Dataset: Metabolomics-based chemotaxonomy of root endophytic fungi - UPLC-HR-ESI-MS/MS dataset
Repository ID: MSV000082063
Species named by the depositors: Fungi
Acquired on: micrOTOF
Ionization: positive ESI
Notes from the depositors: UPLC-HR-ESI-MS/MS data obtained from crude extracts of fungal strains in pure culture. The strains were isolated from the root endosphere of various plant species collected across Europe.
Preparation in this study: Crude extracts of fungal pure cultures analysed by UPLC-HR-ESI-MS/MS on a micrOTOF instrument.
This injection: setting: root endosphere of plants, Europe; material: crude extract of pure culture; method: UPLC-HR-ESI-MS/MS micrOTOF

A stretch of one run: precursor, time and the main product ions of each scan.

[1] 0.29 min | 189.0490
MZ | 102.0391 | 109.0919 | 128.0600 | 144.0694 | 146.0351 | 147.0345 | 150.0221 | 152.0984
Abund | 81.8 | 100.0 | 87.9 | 97.0 | 81.8 | 75.8 | 84.9 | 66.7

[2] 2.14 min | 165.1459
MZ | 96.0418 | 96.0480 | 96.0543 | 97.0715 | 107.0386 | 107.0452 | 109.0918 | 109.0985 | 119.0468 | 119.0537 | 119.0606 | 122.0310 | 122.0380 | 122.0450 | 123.0293 | 123.0363 | 139.1196 | 139.1271
Abund | 52.4 | 100.0 | 83.6 | 37.7 | 37.7 | 47.5 | 39.4 | 41.0 | 67.2 | 82.0 | 50.8 | 65.6 | 65.6 | 42.6 | 41.0 | 55.8 | 57.4 | 45.9

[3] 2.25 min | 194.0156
MZ | 96.0480 | 96.0543 | 96.0605 | 105.0635 | 105.0700 | 123.0363 | 130.0657 | 131.0744 | 165.0104 | 165.0349 | 165.0430 | 165.0512 | 165.0593 | 179.0263 | 179.0348 | 180.0304 | 180.0389 | 180.0474
Abund | 33.0 | 45.0 | 28.6 | 30.8 | 36.3 | 30.8 | 28.6 | 37.4 | 29.7 | 63.7 | 100.0 | 85.7 | 53.9 | 42.8 | 42.8 | 33.0 | 49.4 | 33.0

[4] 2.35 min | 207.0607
MZ | 103.0488 | 119.0399 | 120.0467 | 121.0298 | 121.0578 | 122.0310 | 122.0661 | 135.0375 | 137.0524 | 146.0197 | 149.0203 | 150.0220 | 151.0038 | 151.0428 | 162.0218 | 165.0430 | 176.0392 | 192.0435
Abund | 29.6 | 44.0 | 27.2 | 48.0 | 33.6 | 29.6 | 45.6 | 98.4 | 55.2 | 28.8 | 27.2 | 57.6 | 27.2 | 36.8 | 44.0 | 100.0 | 28.0 | 35.2

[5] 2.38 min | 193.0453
MZ | 103.0552 | 105.0310 | 109.0587 | 110.9704 | 119.0468 | 119.0745 | 121.0648 | 123.0363 | 123.0574 | 131.0381 | 134.0284 | 137.0449 | 148.0373 | 149.0513 | 149.0978 | 150.0220 | 165.0675 | 172.9436
Abund | 86.9 | 27.1 | 35.3 | 36.1 | 37.7 | 36.9 | 45.1 | 100.0 | 41.8 | 49.2 | 26.2 | 38.5 | 26.2 | 60.6 | 26.2 | 45.1 | 30.3 | 27.9

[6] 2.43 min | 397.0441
MZ | 166.0481 | 166.0563 | 166.0645 | 195.0565 | 244.0254 | 244.0353 | 285.0652 | 285.0760 | 295.0374 | 310.0152 | 310.0264 | 311.0448 | 311.0560 | 311.0672 | 338.0404 | 343.0683 | 393.1820 | 393.1946
Abund | 95.7 | 100.0 | 52.2 | 52.2 | 63.8 | 50.7 | 55.1 | 58.0 | 59.4 | 56.5 | 58.0 | 60.9 | 73.9 | 49.3 | 58.0 | 53.6 | 65.2 | 85.5

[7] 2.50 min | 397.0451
MZ | 113.0203 | 113.0271 | 177.0434 | 177.0518 | 177.0602 | 195.0653 | 195.0742 | 295.0374 | 295.0483 | 295.0593 | 311.0448 | 311.0560 | 313.0642 | 323.0310 | 323.0424 | 326.0400 | 326.0515 | 342.0692
Abund | 86.9 | 69.7 | 88.1 | 100.0 | 76.3 | 75.0 | 81.6 | 77.6 | 96.0 | 69.7 | 63.1 | 64.5 | 59.2 | 71.0 | 61.9 | 59.2 | 60.5 | 69.7

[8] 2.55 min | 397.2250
MZ | 163.0339 | 167.0234 | 177.0434 | 190.0509 | 195.0565 | 209.0378 | 225.0439 | 227.0586 | 238.9428 | 258.0410 | 271.0555 | 276.0870 | 282.9995 | 283.1170 | 295.0374 | 315.0789 | 323.0424 | 368.0332
Abund | 95.9 | 36.6 | 63.4 | 32.5 | 100.0 | 58.5 | 36.6 | 28.5 | 26.0 | 30.1 | 27.6 | 33.3 | 28.5 | 28.5 | 33.3 | 43.1 | 26.8 | 52.1

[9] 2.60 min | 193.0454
MZ | 95.0300 | 95.0362 | 95.0424 | 95.0486 | 104.0246 | 105.0114 | 105.0635 | 107.0321 | 119.0468 | 119.0814 | 121.0787 | 123.0856 | 125.0025 | 134.0798 | 146.0350 | 150.0220 | 152.0513 | 180.0389
Abund | 21.7 | 31.3 | 32.2 | 27.8 | 25.2 | 60.9 | 26.1 | 33.9 | 21.7 | 25.2 | 30.4 | 23.5 | 22.6 | 25.2 | 42.6 | 100.0 | 55.7 | 34.8

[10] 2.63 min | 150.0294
MZ | 103.0552 | 103.0617 | 103.0681
Abund | 75.0 | 100.0 | 65.0

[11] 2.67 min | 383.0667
MZ | 137.0524 | 137.0598 | 201.0806 | 211.0536 | 228.0645 | 243.0640 | 289.0465 | 289.0573 | 289.0681 | 299.0436 | 299.0545 | 313.0305 | 313.0417 | 317.0322 | 317.0435 | 317.0548 | 317.0661 | 368.0576
Abund | 76.2 | 64.3 | 57.1 | 57.1 | 59.5 | 52.4 | 65.5 | 97.6 | 65.5 | 81.0 | 82.1 | 65.5 | 54.8 | 52.4 | 100.0 | 100.0 | 54.8 | 63.1

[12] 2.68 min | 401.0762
MZ | 167.0316 | 179.0263 | 195.0476 | 209.0378 | 295.0483 | 297.0700 | 299.0875 | 302.0604 | 310.0711 | 315.0676 | 323.0310 | 325.0545 | 341.0598 | 345.0592 | 368.0454 | 369.0574 | 383.0725
Abund | 77.1 | 45.4 | 47.0 | 63.4 | 51.4 | 34.4 | 51.9 | 37.7 | 34.4 | 72.1 | 76.0 | 55.8 | 67.2 | 38.8 | 100.0 | 51.4 | 52.4

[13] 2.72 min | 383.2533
MZ | 98.0249 | 98.0312 | 190.1034 | 196.0156 | 207.0592 | 207.0957 | 227.0586 | 237.0421 | 245.0383 | 265.0869 | 271.0450 | 274.0751 | 317.0661 | 345.0356 | 354.0357 | 368.0454 | 369.0574
Abund | 23.1 | 29.2 | 23.1 | 22.3 | 33.8 | 26.9 | 23.1 | 34.6 | 28.5 | 23.1 | 65.4 | 28.5 | 53.1 | 38.5 | 22.3 | 100.0 | 34.6

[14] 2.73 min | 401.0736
MZ | 177.0518 | 193.0570 | 195.0565 | 209.0378 | 211.0536 | 221.0602 | 299.0436 | 312.0537 | 323.0424 | 331.0475 | 333.0728 | 340.0401 | 341.0598 | 353.0088 | 367.9845 | 368.0454 | 369.0208 | 383.0725
Abund | 29.9 | 43.0 | 35.7 | 49.8 | 65.6 | 27.1 | 30.3 | 37.5 | 29.0 | 40.7 | 25.8 | 60.6 | 59.7 | 26.7 | 29.4 | 100.0 | 32.1 | 27.1

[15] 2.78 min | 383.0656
MZ | 125.0167 | 125.0451 | 154.0470 | 155.1288 | 157.0408 | 191.0503 | 192.0700 | 229.0439 | 245.0284 | 259.0928 | 267.0137 | 274.9380 | 287.0417 | 294.0020 | 317.0661 | 330.0314 | 345.0474 | 345.0946
Abund | 31.8 | 30.7 | 43.2 | 33.0 | 40.9 | 36.4 | 42.0 | 34.1 | 35.2 | 34.1 | 38.6 | 46.6 | 69.3 | 31.8 | 100.0 | 38.6 | 62.5 | 47.7

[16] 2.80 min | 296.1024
MZ | 105.0635 | 112.0703 | 133.0889 | 150.0220 | 152.9218 | 171.0279 | 172.9853 | 177.9826 | 189.0541 | 193.0394 | 196.0067 | 207.1780 | 210.0767 | 211.0720 | 222.0622 | 230.0349 | 246.0734 | 250.0946
Abund | 17.7 | 17.7 | 19.4 | 21.2 | 23.5 | 18.8 | 20.6 | 19.4 | 24.1 | 100.0 | 17.1 | 18.2 | 37.1 | 17.1 | 88.2 | 21.2 | 20.0 | 23.5

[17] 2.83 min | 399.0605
MZ | 167.0316 | 193.0570 | 194.0378 | 195.0298 | 195.0565 | 211.0536 | 275.0854 | 285.0652 | 300.0878 | 315.0338 | 324.0820 | 327.0729 | 341.0480 | 343.0213 | 355.0522 | 357.0415 | 359.0724 | 386.0366
Abund | 58.9 | 42.1 | 43.9 | 83.2 | 63.6 | 100.0 | 69.1 | 34.6 | 37.4 | 42.1 | 35.5 | 35.5 | 35.5 | 36.5 | 36.5 | 59.8 | 40.2 | 52.3

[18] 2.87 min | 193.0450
MZ | 95.0362 | 103.0488 | 105.0310 | 105.0440 | 107.0452 | 118.0441 | 119.0537 | 121.0718 | 122.0380 | 132.0141 | 134.0504 | 147.0422 | 148.0450 | 150.0298 | 165.0512 | 189.0541
Abund | 13.9 | 35.3 | 34.8 | 31.8 | 48.3 | 31.8 | 23.9 | 16.9 | 20.9 | 34.8 | 15.9 | 50.7 | 13.9 | 100.0 | 24.4 | 15.4

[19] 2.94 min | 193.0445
MZ | 97.0527 | 97.0590 | 100.0791 | 105.0310 | 106.0226 | 107.0912 | 118.0372 | 118.0648 | 119.0468 | 131.0817 | 134.0284 | 147.0422 | 148.0450 | 150.0220 | 152.0670 | 157.1044 | 165.0430 | 190.0334
Abund | 74.0 | 64.0 | 60.0 | 68.0 | 64.0 | 78.0 | 56.0 | 96.0 | 70.0 | 52.0 | 74.0 | 100.0 | 58.0 | 64.0 | 54.0 | 64.0 | 58.0 | 72.0

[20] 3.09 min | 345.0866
MZ | 102.1225 | 102.1289 | 102.1353 | 102.1417 | 136.0357 | 136.0431 | 193.0394 | 193.0482 | 193.0570 | 243.0541 | 243.0640 | 244.9986 | 245.0085 | 287.0417 | 287.0524 | 298.0230 | 298.0340 | 314.0651
Abund | 66.8 | 100.0 | 74.6 | 31.5 | 30.9 | 31.5 | 42.0 | 47.5 | 31.5 | 25.4 | 26.5 | 26.0 | 27.1 | 24.3 | 24.9 | 29.3 | 24.3 | 25.4

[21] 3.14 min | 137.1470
MZ | 105.0114 | 105.0180 | 105.0245 | 105.0310 | 105.0375 | 105.0440
Abund | 46.7 | 100.0 | 90.0 | 40.0 | 40.0 | 46.7

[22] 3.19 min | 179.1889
MZ | 103.0488 | 108.0529 | 118.0372 | 119.0468 | 121.0228 | 122.0310 | 123.0433 | 123.0786 | 133.0596 | 136.0431 | 148.0450 | 149.0513 | 151.0662 | 164.0328
Abund | 39.0 | 52.7 | 49.8 | 43.3 | 100.0 | 48.7 | 85.2 | 26.7 | 42.6 | 43.7 | 36.1 | 41.5 | 34.3 | 65.7

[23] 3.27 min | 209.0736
MZ | 105.0310 | 105.0375 | 105.0635 | 105.0700 | 121.0298 | 121.0648 | 121.0717 | 148.0373 | 148.0450 | 148.0527 | 164.0328 | 164.0410 | 164.0491 | 165.0349 | 165.0430 | 179.0602 | 179.0687 | 179.0772
Abund | 47.9 | 45.8 | 42.6 | 40.4 | 53.2 | 47.9 | 44.7 | 64.9 | 100.0 | 71.3 | 64.9 | 79.8 | 42.6 | 41.5 | 41.5 | 71.3 | 70.2 | 41.5

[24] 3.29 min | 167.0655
MZ | 123.0293 | 123.0363 | 123.0433 | 123.0504
Abund | 72.7 | 100.0 | 65.9 | 25.0

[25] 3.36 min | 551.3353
MZ | 167.0316 | 209.0378 | 265.0972 | 301.0677 | 311.0448 | 328.0729 | 329.0515 | 342.3511 | 343.0565 | 344.0689 | 411.6542 | 411.6799 | 411.7573 | 501.0635 | 504.0533 | 518.0658 | 519.0782 | 535.0726
Abund | 18.2 | 18.7 | 31.3 | 17.2 | 21.2 | 18.7 | 25.8 | 17.2 | 40.9 | 100.0 | 38.4 | 52.5 | 44.4 | 18.7 | 20.2 | 21.7 | 29.8 | 40.9

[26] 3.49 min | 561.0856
MZ | 129.0753 | 195.0476 | 195.0564 | 195.0653 | 195.0742 | 196.0778 | 207.0591 | 207.0683 | 211.0443 | 211.0536 | 211.0628 | 225.0438 | 225.0534 | 411.0359 | 411.6542 | 411.6799 | 411.7573 | 427.0653
Abund | 30.5 | 55.5 | 68.0 | 57.8 | 30.5 | 32.8 | 50.0 | 50.8 | 35.9 | 42.2 | 28.1 | 29.7 | 35.9 | 28.1 | 100.0 | 90.6 | 40.6 | 28.1

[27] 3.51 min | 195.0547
MZ | 100.0664 | 100.0727 | 104.0634 | 105.0245 | 106.0422 | 108.0529 | 110.0291 | 116.0584 | 122.0731 | 123.0433 | 134.0504 | 152.0435 | 163.0744 | 179.0178
Abund | 35.7 | 42.8 | 60.7 | 100.0 | 55.4 | 55.4 | 44.7 | 44.7 | 58.9 | 35.7 | 46.4 | 69.6 | 53.6 | 48.2

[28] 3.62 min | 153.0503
MZ | 103.0488 | 115.0481
Abund | 85.0 | 100.0

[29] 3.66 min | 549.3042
MZ | 133.0889 | 195.0564 | 233.0597 | 235.0515 | 235.0613 | 237.0616 | 237.0714 | 252.0569 | 313.1878 | 411.6541 | 411.6799 | 411.7572 | 433.0579 | 433.0711 | 433.0843 | 445.0343 | 475.0808 | 505.0662
Abund | 37.0 | 35.0 | 33.0 | 40.0 | 37.0 | 35.0 | 33.0 | 43.0 | 41.0 | 100.0 | 72.0 | 72.0 | 41.0 | 47.0 | 40.0 | 38.0 | 39.0 | 38.0

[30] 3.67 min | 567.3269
MZ | 137.0524 | 195.0564 | 195.0653 | 209.0286 | 209.0470 | 323.0652 | 323.0766 | 323.0880 | 325.0545 | 344.0807 | 344.0925 | 351.0664 | 353.0923 | 359.0724 | 369.0818 | 411.6541 | 411.6799 | 411.7572
Abund | 46.0 | 55.7 | 41.1 | 41.1 | 43.6 | 59.7 | 62.9 | 53.2 | 43.6 | 41.1 | 42.7 | 44.4 | 41.1 | 41.1 | 46.8 | 100.0 | 87.1 | 58.1

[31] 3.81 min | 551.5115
MZ | 193.0394 | 195.0564 | 209.0378 | 267.0656 | 302.0714 | 343.0683 | 344.0807 | 383.0600 | 402.0594 | 411.6541 | 411.6799 | 411.7572 | 451.0973 | 451.2861 | 475.0946 | 477.0901 | 491.1052 | 509.0992
Abund | 34.3 | 29.0 | 45.0 | 100.0 | 37.9 | 40.2 | 37.9 | 51.5 | 28.4 | 49.7 | 63.9 | 52.1 | 47.3 | 27.2 | 38.5 | 27.8 | 49.7 | 82.9

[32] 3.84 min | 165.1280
MZ | 95.0362 | 95.0424 | 95.0486 | 95.0547 | 95.8738 | 97.0027 | 97.0089 | 97.0152 | 98.1004 | 98.1067 | 109.0587 | 109.0653 | 135.0375 | 137.0375 | 137.0449 | 137.0524 | 148.0295 | 148.0373
Abund | 52.9 | 100.0 | 82.3 | 33.3 | 37.2 | 31.4 | 49.0 | 31.4 | 49.0 | 31.4 | 41.2 | 39.2 | 43.1 | 35.3 | 56.9 | 39.2 | 47.1 | 51.0

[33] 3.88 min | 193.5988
MZ | 95.0424 | 95.0486 | 105.0635 | 106.0357 | 107.0386 | 123.0433 | 124.0457 | 134.0284 | 135.0449 | 137.0226 | 149.0513 | 151.0350 | 152.0435 | 165.0104 | 165.0512 | 167.0562 | 179.0262 | 180.0389
Abund | 21.9 | 22.8 | 22.8 | 37.8 | 22.4 | 73.6 | 24.4 | 24.0 | 25.2 | 22.4 | 42.7 | 32.9 | 100.0 | 19.9 | 52.1 | 19.9 | 40.6 | 76.8

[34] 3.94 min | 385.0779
MZ | 153.0475 | 167.0316 | 195.0653 | 281.0690 | 297.0699 | 308.0502 | 309.0766 | 311.0448 | 313.0867 | 314.0764 | 317.0548 | 326.0629 | 337.0602 | 339.0336 | 345.0710 | 351.0664 | 354.0715 | 372.0771
Abund | 35.1 | 36.3 | 35.1 | 45.6 | 48.5 | 41.5 | 62.0 | 56.2 | 59.7 | 40.4 | 52.1 | 100.0 | 40.4 | 41.5 | 45.0 | 33.9 | 38.6 | 45.6

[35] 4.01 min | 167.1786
MZ | 95.0424 | 95.0486 | 105.0310 | 106.0422 | 122.0310 | 123.0363 | 124.0457 | 125.0522 | 151.0428
Abund | 11.6 | 12.7 | 52.9 | 13.8 | 30.2 | 100.0 | 16.4 | 17.5 | 11.1

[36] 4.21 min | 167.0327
MZ | 103.0423 | 103.0552 | 105.0310 | 125.0948 | 155.8970 | 155.9445
Abund | 92.3 | 100.0 | 57.7 | 30.8 | 61.5 | 46.1

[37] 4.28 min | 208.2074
MZ | 95.0424 | 96.0542 | 103.0552 | 104.0569 | 107.0452 | 107.0846 | 118.0303 | 119.0468 | 119.1022 | 121.0578 | 133.0596 | 142.0714 | 147.0344 | 149.0590 | 161.0451 | 161.0693 | 177.0518
Abund | 22.5 | 17.7 | 100.0 | 18.9 | 18.9 | 27.8 | 62.1 | 17.7 | 21.9 | 29.0 | 74.0 | 21.3 | 22.5 | 19.5 | 29.6 | 18.9 | 37.3

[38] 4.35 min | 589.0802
MZ | 193.0482 | 195.0653 | 209.0286 | 312.8619 | 312.8844 | 329.0399 | 341.9987 | 355.0641 | 357.0774 | 399.0596 | 411.6541 | 411.6799 | 411.7572 | 425.0595 | 426.1863 | 549.1049 | 571.0933 | 572.0802
Abund | 40.2 | 100.0 | 33.3 | 48.5 | 69.7 | 37.9 | 29.5 | 28.8 | 28.0 | 35.6 | 57.6 | 81.8 | 33.3 | 46.2 | 27.3 | 43.2 | 97.7 | 43.2

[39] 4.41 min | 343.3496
MZ | 107.0386 | 120.0049 | 121.0158 | 123.0433 | 145.0467 | 189.0453 | 197.1464 | 221.9486 | 225.0438 | 227.0586 | 265.0455 | 269.0620 | 282.0281 | 283.0422 | 300.0438 | 310.0487 | 325.0545 | 326.0515
Abund | 38.1 | 39.3 | 34.5 | 45.2 | 44.0 | 35.7 | 47.6 | 33.3 | 63.1 | 38.1 | 44.0 | 34.5 | 90.5 | 33.3 | 35.7 | 100.0 | 64.3 | 34.5

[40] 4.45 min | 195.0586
MZ | 97.0527 | 97.0590 | 97.0652 | 97.0715 | 97.0777 | 103.0488 | 104.0569 | 104.0634 | 106.0422 | 118.0372 | 135.0375 | 147.0344 | 147.0421 | 147.0499 | 149.0202 | 149.0280 | 167.0234 | 167.0316
Abund | 49.1 | 95.8 | 100.0 | 62.7 | 36.5 | 37.3 | 55.1 | 55.9 | 37.3 | 45.8 | 38.1 | 37.3 | 51.7 | 43.2 | 38.1 | 45.8 | 53.4 | 50.0

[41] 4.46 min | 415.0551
MZ | 165.0511 | 181.0373 | 195.0298 | 195.0564 | 209.0378 | 270.0526 | 275.0432 | 285.0545 | 312.8619 | 312.8844 | 317.0548 | 327.0729 | 330.0314 | 345.0474 | 387.0604 | 411.6541 | 411.6799 | 411.7572
Abund | 58.0 | 55.7 | 58.5 | 43.8 | 80.7 | 45.5 | 52.3 | 40.3 | 93.2 | 100.0 | 39.8 | 58.0 | 39.2 | 61.4 | 47.7 | 56.8 | 50.0 | 70.5

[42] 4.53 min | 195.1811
MZ | 106.0357 | 106.0684 | 107.0518 | 107.0846 | 115.0480 | 120.0397 | 120.9600 | 125.0238 | 129.0248 | 132.0505 | 133.0229 | 133.0596 | 135.0375 | 136.0579 | 139.0522 | 147.0421 | 149.0125 | 152.0435
Abund | 100.0 | 71.0 | 56.5 | 75.3 | 59.4 | 42.0 | 40.6 | 52.2 | 42.0 | 78.3 | 46.4 | 71.0 | 63.8 | 46.4 | 60.9 | 79.7 | 43.5 | 68.1

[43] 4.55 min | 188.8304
MZ | 103.0488 | 104.0569 | 105.0700 | 106.0684 | 115.0549 | 118.0717 | 130.0367 | 131.0453 | 133.0669 | 146.0274 | 146.0657 | 147.0344 | 155.0576 | 158.0768 | 173.0855
Abund | 93.2 | 33.9 | 52.5 | 40.7 | 42.4 | 32.2 | 28.8 | 39.0 | 40.7 | 100.0 | 66.1 | 44.1 | 45.8 | 37.3 | 44.1

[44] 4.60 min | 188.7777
MZ | 97.0590 | 97.0652 | 98.9514 | 98.9577 | 104.9464 | 109.0586 | 115.0549 | 119.0814 | 121.0368 | 122.0029 | 129.0681 | 130.0367 | 147.0421 | 150.0298 | 164.8799 | 178.9837
Abund | 97.4 | 92.1 | 68.4 | 81.6 | 100.0 | 81.6 | 84.2 | 94.7 | 84.2 | 47.4 | 60.5 | 71.0 | 57.9 | 71.0 | 94.7 | 60.5

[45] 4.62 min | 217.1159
MZ | 95.0795 | 95.0857 | 97.0527 | 97.0590 | 97.0652 | 102.9650 | 103.0552 | 103.0616 | 105.0635 | 105.0700 | 115.0412 | 115.0480 | 133.0522 | 133.0596 | 147.1192 | 147.1269 | 150.0609 | 187.0336
Abund | 61.7 | 60.0 | 55.0 | 100.0 | 95.0 | 63.3 | 78.3 | 66.7 | 76.7 | 73.3 | 75.0 | 56.7 | 56.7 | 50.0 | 60.0 | 50.0 | 51.7 | 53.3

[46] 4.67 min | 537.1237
MZ | 102.1289 | 189.0453 | 196.0778 | 231.0571 | 233.0403 | 233.0694 | 249.0712 | 287.0524 | 299.0435 | 313.1204 | 343.0683 | 343.1036 | 411.1003 | 411.6541 | 411.6799 | 411.7572 | 453.0958 | 503.0699
Abund | 100.0 | 32.3 | 18.6 | 18.6 | 18.6 | 39.9 | 55.2 | 21.9 | 21.9 | 20.8 | 35.5 | 25.1 | 20.2 | 80.9 | 52.4 | 48.1 | 38.3 | 21.3

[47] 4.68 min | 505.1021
MZ | 153.0397 | 153.0475 | 159.1166 | 170.1818 | 170.1900 | 195.0476 | 195.0564 | 195.0653 | 195.0742 | 233.0597 | 233.0694 | 233.0791 | 237.1398 | 387.0979 | 387.1104 | 411.6541 | 411.6799 | 411.7572
Abund | 25.7 | 23.7 | 25.0 | 32.2 | 28.3 | 30.3 | 48.0 | 50.0 | 28.3 | 32.9 | 41.5 | 27.6 | 23.7 | 29.6 | 24.3 | 71.0 | 100.0 | 44.7

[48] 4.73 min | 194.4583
MZ | 95.0857 | 95.0919 | 96.0605 | 96.0667 | 97.0590 | 97.0652 | 97.0715 | 99.0019 | 99.0082 | 105.0310 | 105.0635 | 106.0618 | 107.0715 | 109.0984 | 115.0549 | 134.0283 | 135.0523 | 149.0590
Abund | 73.1 | 65.7 | 56.7 | 52.2 | 71.6 | 100.0 | 65.7 | 73.1 | 49.2 | 61.2 | 91.1 | 56.7 | 49.2 | 79.1 | 65.7 | 61.2 | 79.1 | 52.2

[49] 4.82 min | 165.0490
MZ | 103.0488 | 119.0468 | 123.0363
Abund | 100.0 | 55.2 | 58.6

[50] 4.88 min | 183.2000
MZ | 95.0300 | 95.0362 | 95.0424 | 95.0485 | 95.0547 | 95.0795 | 95.0857 | 99.0335 | 99.0398 | 99.0462 | 99.0525 | 109.0520 | 109.0586 | 123.0363 | 123.0433 | 123.0715 | 123.0786 | 123.0856
Abund | 18.0 | 37.7 | 56.4 | 50.7 | 27.9 | 31.3 | 28.2 | 60.2 | 100.0 | 83.0 | 42.5 | 20.4 | 22.1 | 18.0 | 19.7 | 22.8 | 30.6 | 23.8

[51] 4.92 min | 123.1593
MZ | 115.5868 | 115.5937 | 115.6005
Abund | 61.9 | 100.0 | 71.4

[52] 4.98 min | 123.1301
MZ | 108.0463
Abund | 100.0

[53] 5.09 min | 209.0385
MZ | 95.0795 | 95.0857 | 103.0552 | 103.0616 | 103.0681 | 105.0635 | 105.0700 | 117.9958 | 118.0027 | 118.0234 | 118.0303 | 118.0372 | 118.0441 | 133.0522 | 133.0596 | 133.0669 | 163.0257 | 163.0339
Abund | 40.2 | 39.3 | 38.4 | 47.3 | 42.8 | 33.9 | 37.5 | 34.8 | 39.3 | 47.3 | 97.3 | 100.0 | 52.7 | 57.1 | 59.8 | 40.2 | 35.7 | 39.3

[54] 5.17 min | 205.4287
MZ | 97.0527 | 97.0590 | 102.1289 | 109.0984 | 118.0648 | 133.0522 | 133.0596 | 145.0620 | 147.0267 | 147.0344 | 147.0421 | 151.0662 | 151.1052 | 151.1130 | 158.0289 | 158.0369 | 185.0153 | 189.0715
Abund | 70.6 | 80.4 | 62.7 | 56.9 | 52.9 | 86.3 | 92.1 | 70.6 | 54.9 | 100.0 | 78.4 | 60.8 | 82.4 | 68.6 | 54.9 | 66.7 | 54.9 | 56.9

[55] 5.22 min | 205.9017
MZ | 95.0485 | 95.0547 | 97.0590 | 97.0652 | 97.0715 | 103.0488 | 103.0552 | 105.0635 | 107.0452 | 107.0518 | 107.0583 | 111.0976 | 111.1043 | 121.0578 | 149.0978 | 149.1055 | 151.0350 | 193.0393
Abund | 42.4 | 36.5 | 77.6 | 100.0 | 70.6 | 44.7 | 48.2 | 38.8 | 42.4 | 45.9 | 47.1 | 40.0 | 49.4 | 45.9 | 63.5 | 70.6 | 45.9 | 37.6

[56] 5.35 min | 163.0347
MZ | 95.0547 | 95.0609 | 95.0671 | 109.0719 | 116.0516 | 122.0661
Abund | 41.4 | 65.5 | 55.2 | 82.8 | 100.0 | 96.5

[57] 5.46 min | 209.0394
MZ | 97.0527 | 97.0590 | 97.0652 | 103.0552 | 104.0569 | 107.0452 | 118.0303 | 120.0188 | 133.0596 | 137.0226 | 138.0280 | 146.0657 | 166.0235 | 176.0054 | 177.0180 | 191.0327 | 192.0611 | 194.0112
Abund | 77.4 | 100.0 | 66.5 | 69.9 | 44.5 | 54.8 | 42.5 | 47.9 | 90.4 | 67.8 | 30.1 | 45.9 | 47.3 | 32.9 | 47.9 | 41.1 | 33.6 | 50.7

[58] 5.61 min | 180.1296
MZ | 102.1289 | 105.0700 | 109.0586 | 115.0549 | 117.0663 | 119.0398 | 120.0536 | 133.0449 | 137.0598 | 151.0740 | 161.0531
Abund | 100.0 | 29.3 | 54.9 | 28.1 | 40.2 | 90.2 | 53.7 | 28.1 | 65.9 | 32.9 | 32.9

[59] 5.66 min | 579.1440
MZ | 165.0511 | 193.0393 | 195.0564 | 337.0486 | 343.0800 | 354.0834 | 369.0817 | 370.0951 | 385.0638 | 397.0828 | 411.6541 | 411.6799 | 411.7572 | 503.0984 | 519.1215 | 533.1058 | 536.1014 | 537.1312
Abund | 100.0 | 64.0 | 60.9 | 42.8 | 88.2 | 42.2 | 76.4 | 76.4 | 47.2 | 66.5 | 67.1 | 62.1 | 44.7 | 63.3 | 72.7 | 53.4 | 50.3 | 39.7

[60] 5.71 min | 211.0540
MZ | 97.0590 | 97.0652 | 102.1289 | 103.0487 | 104.0634 | 105.0440 | 105.0700 | 106.0422 | 107.0320 | 115.0480 | 118.0372 | 119.0468 | 130.0367 | 133.0522 | 133.0669 | 147.0806 | 164.0328
Abund | 23.6 | 26.8 | 29.1 | 100.0 | 29.1 | 24.4 | 41.7 | 25.2 | 22.8 | 41.7 | 25.2 | 24.4 | 21.3 | 31.5 | 33.9 | 26.8 | 26.8

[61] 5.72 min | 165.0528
MZ | 103.0487 | 103.0552 | 103.0616 | 103.0681 | 125.0948 | 140.1251 | 155.8811 | 155.8969
Abund | 48.3 | 100.0 | 89.6 | 44.8 | 27.6 | 27.6 | 27.6 | 27.6

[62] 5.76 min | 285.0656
MZ | 95.0795 | 95.0857 | 105.0765 | 108.0925 | 109.0653 | 111.0708 | 115.0480 | 123.0504 | 125.0592 | 133.0596 | 137.0523 | 171.0445 | 175.0882 | 183.9801 | 189.0453 | 190.0509 | 208.0473
Abund | 28.9 | 23.0 | 17.2 | 19.6 | 22.5 | 16.2 | 52.9 | 15.7 | 15.7 | 16.7 | 55.9 | 73.5 | 15.7 | 16.7 | 100.0 | 37.3 | 16.2

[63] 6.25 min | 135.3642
MZ | 125.1516
Abund | 100.0

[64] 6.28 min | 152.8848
MZ | 95.0362 | 95.0423 | 95.0485 | 95.0547 | 107.0386 | 107.0452 | 107.0517 | 107.0583
Abund | 41.7 | 100.0 | 100.0 | 44.4 | 50.0 | 94.4 | 77.8 | 25.0

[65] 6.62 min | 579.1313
MZ | 165.0348 | 165.0430 | 165.0511 | 165.0593 | 165.0674 | 209.0194 | 209.0286 | 341.0479 | 341.0597 | 371.0609 | 400.0878 | 400.1006 | 400.1133 | 401.0666 | 401.0793 | 411.6541 | 411.6798 | 411.7572
Abund | 38.0 | 82.6 | 100.0 | 72.8 | 34.4 | 25.0 | 33.3 | 29.0 | 31.5 | 29.3 | 28.3 | 40.9 | 27.2 | 24.3 | 25.4 | 44.9 | 46.4 | 29.0

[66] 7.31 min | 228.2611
MZ | 95.0671 | 95.0733 | 102.1032 | 107.0583 | 113.0540 | 116.9702 | 123.1138 | 126.9699 | 152.9611 | 162.9852
Abund | 77.2 | 77.2 | 100.0 | 100.0 | 54.3 | 57.1 | 82.9 | 45.7 | 100.0 | 57.1

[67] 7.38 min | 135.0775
MZ | 96.6277 | 96.6339
Abund | 90.9 | 100.0

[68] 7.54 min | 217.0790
MZ | 97.0152 | 102.1225 | 103.0552 | 105.0635 | 119.0814 | 123.0081 | 124.0245 | 127.0414 | 131.0453 | 143.0800 | 145.0696 | 146.0657 | 149.0745 | 150.0376 | 154.9943 | 156.0793 | 173.0103 | 174.0561
Abund | 27.0 | 49.0 | 29.0 | 73.0 | 28.0 | 34.0 | 51.0 | 33.0 | 100.0 | 33.0 | 26.0 | 25.0 | 29.0 | 65.0 | 32.0 | 29.0 | 28.0 | 29.0

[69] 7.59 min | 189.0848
MZ | 96.9338 | 96.9401 | 100.0155 | 100.0219 | 100.0282 | 103.1261 | 107.0452 | 127.0701 | 128.9527 | 134.0504 | 146.0273 | 146.0734
Abund | 45.8 | 45.8 | 50.0 | 62.5 | 35.4 | 66.7 | 100.0 | 70.8 | 56.2 | 95.8 | 33.3 | 60.4

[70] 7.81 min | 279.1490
MZ | 108.0859 | 109.1051 | 114.9799 | 144.0464 | 147.0267 | 149.1210 | 151.1052 | 161.0531 | 171.0445 | 172.0426 | 180.0644 | 181.0885 | 182.9994 | 189.0453 | 190.0508 | 194.0642
Abund | 15.7 | 15.2 | 12.4 | 18.9 | 13.4 | 14.3 | 11.5 | 13.8 | 69.1 | 20.7 | 16.1 | 12.9 | 13.4 | 100.0 | 47.5 | 22.6

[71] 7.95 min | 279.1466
MZ | 95.0609 | 95.0671 | 95.0733 | 95.0795 | 111.9896 | 115.0480 | 118.0717 | 119.0814 | 120.9949 | 129.0897 | 143.0496 | 147.0344 | 171.0445 | 189.0540 | 190.0421 | 201.0354 | 207.0956 | 220.2016
Abund | 11.1 | 23.1 | 24.0 | 13.0 | 13.9 | 14.4 | 12.5 | 24.5 | 16.8 | 15.9 | 24.5 | 26.4 | 27.4 | 100.0 | 12.5 | 11.5 | 15.9 | 13.9

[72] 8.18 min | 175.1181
MZ | 105.0570 | 105.0635 | 105.0700 | 159.0845 | 159.0925 | 159.1005
Abund | 75.0 | 100.0 | 64.3 | 67.9 | 92.9 | 50.0

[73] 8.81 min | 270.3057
MZ | 96.1102 | 103.0552 | 105.0700 | 109.0652 | 119.0814 | 123.0785 | 134.1165 | 147.9522 | 154.0627 | 173.1273 | 195.0386 | 206.0368 | 270.3030
Abund | 15.1 | 18.9 | 57.9 | 19.5 | 12.6 | 20.1 | 20.1 | 15.1 | 12.6 | 18.9 | 17.0 | 17.0 | 100.0

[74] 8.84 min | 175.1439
MZ | 105.0635 | 117.9475 | 141.0513 | 145.1002
Abund | 100.0 | 46.7 | 80.0 | 90.0
